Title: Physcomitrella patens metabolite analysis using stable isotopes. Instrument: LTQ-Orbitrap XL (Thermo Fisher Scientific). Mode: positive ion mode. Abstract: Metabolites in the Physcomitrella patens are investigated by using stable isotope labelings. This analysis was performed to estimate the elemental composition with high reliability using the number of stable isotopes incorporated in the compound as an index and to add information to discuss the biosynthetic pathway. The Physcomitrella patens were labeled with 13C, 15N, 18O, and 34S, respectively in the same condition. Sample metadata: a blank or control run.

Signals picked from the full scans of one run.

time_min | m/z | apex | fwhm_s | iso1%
38.77 | 432.238 | 6.0e4 | 13 | 22
38.82 | 516.357 | 2.3e4 | 71 | -
38.99 | 561.415 | 1.8e5 | 79 | 28
39.03 | 154.119 | 1.4e5 | 50 | -
39.03 | 436.400 | 2.4e4 | 68 | -
39.21 | 304.300 | 2.4e4 | 11 | -
39.26 | 452.395 | 3.5e4 | 37 | 30
39.30 | 577.410 | 1.9e5 | 37 | 29
39.30 | 532.352 | 5.8e4 | 34 | 25
39.47 | 154.119 | 1.4e5 | 8 | -
39.56 | 357.348 | 3.3e4 | 11 | -
39.65 | 154.119 | 1.4e5 | 58 | -
39.69 | 357.246 | 2.0e4 | 188 | 27
39.83 | 420.314 | 3.0e4 | 187 | 27
39.87 | 621.436 | 1.3e5 | 34 | 32
39.87 | 508.189 | 9.1e4 | 781 | 25
39.87 | 187.016 | 2.6e4 | 311 | -
39.91 | 576.378 | 2.8e4 | 34 | 31
39.91 | 496.421 | 2.0e4 | 34 | 33
40.09 | 454.368 | 3.4e4 | 11 | -
40.09 | 374.290 | 1.9e4 | 350 | 24
40.35 | 605.441 | 1.0e5 | 69 | 31
40.35 | 560.383 | 3.0e4 | 63 | -
40.40 | 665.462 | 9.7e4 | 32 | 32
40.40 | 288.253 | 3.2e4 | 13 | -
40.70 | 709.488 | 5.3e4 | 34 | 46
40.75 | 406.335 | 3.1e4 | 247 | -
40.75 | 343.266 | 2.3e4 | 567 | -
40.79 | 154.119 | 1.1e5 | 45 | -
40.79 | 468.384 | 4.1e4 | 11 | -
40.92 | 753.514 | 3.2e4 | 34 | 37
41.01 | 358.295 | 3.5e4 | 45 | 28
41.10 | 797.541 | 1.9e4 | 34 | -
41.50 | 649.467 | 7.2e4 | 69 | 36
41.50 | 278.248 | 2.6e4 | 13 | -
41.54 | 154.119 | 1.1e5 | 650 | -
41.54 | 341.316 | 3.2e4 | 26 | 25
41.54 | 399.358 | 2.4e4 | 13 | -
41.58 | 431.385 | 5.0e4 | 87 | 26
42.38 | 693.493 | 4.9e4 | 74 | 38
